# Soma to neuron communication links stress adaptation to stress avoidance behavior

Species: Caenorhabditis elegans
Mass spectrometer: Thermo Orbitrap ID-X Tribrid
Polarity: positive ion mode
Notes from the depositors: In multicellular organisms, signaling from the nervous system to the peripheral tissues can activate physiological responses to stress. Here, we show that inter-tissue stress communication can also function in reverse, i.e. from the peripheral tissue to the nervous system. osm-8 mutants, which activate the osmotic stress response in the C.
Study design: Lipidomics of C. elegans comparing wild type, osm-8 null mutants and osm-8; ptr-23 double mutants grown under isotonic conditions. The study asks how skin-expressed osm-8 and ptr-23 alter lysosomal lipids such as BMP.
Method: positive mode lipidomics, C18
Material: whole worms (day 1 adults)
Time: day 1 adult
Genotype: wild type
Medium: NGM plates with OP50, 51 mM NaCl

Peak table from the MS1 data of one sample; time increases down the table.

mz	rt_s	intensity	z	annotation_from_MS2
1277.353	1213	3.0e6	-
1279.352	1213	2.8e6	1
950.817	1213	2.7e6	1
944.770	1215	1.8e7	1	TG 58:10, C61H98O6 [M+NH4]+
816.707	1215	1.5e7	1	TG 48:4, C51H90O6 [M+NH4]+
740.676	1215	4.7e6	1
478.389	1215	3.9e6	1	C29H52NO4+
778.691	1218	3.2e7	1	C48H92NO6+
842.723	1218	2.9e7	1	C53H96NO6+
680.655	1218	1.6e7	1	C43H86NO4+
750.733	1218	1.2e7	1
663.628	1218	7.4e6	1
708.687	1218	5.1e6	1
848.770	1218	4.5e6	1
706.671	1218	4.0e6	1
804.707	1219	4.0e7	1	TG 47:3, C50H90O6 [M+NH4]+
874.785	1219	5.3e6	-	C55H104NO6+
926.816	1219	2.7e6	-
830.723	1221	2.7e7	1	TG 49:4, C52H92O6 [M+NH4]+
956.770	1221	2.4e7	1	TG 59:11, C62H98O6 [M+NH4]+
900.801	1221	3.1e6	1
976.832	1221	3.1e6	1
906.754	1222	6.0e7	1	TG 55:8, C58H96O6 [M+NH4]+
754.692	1222	4.0e6	-
735.697	1222	3.1e6	-
694.670	1224	4.8e7	1
792.707	1224	4.2e7	1
856.738	1224	2.8e7	1	C54H98NO6+
764.749	1224	2.7e7	1
766.691	1224	2.1e7	1	C47H92NO6+
778.764	1224	1.8e7	1
722.702	1224	1.2e7	1
677.644	1224	1.2e7	1	C44H85O4+
862.786	1224	6.1e6	1	C54H104NO6+
836.770	1224	2.9e6	1
868.738	1225	7.7e7	1
932.769	1225	2.0e7	1	TG 57:9, C60H98O6 [M+NH4]+
720.686	1225	8.7e6	1	C46H90NO4+
762.769	1225	7.5e6	1
692.691	1225	7.0e6	1
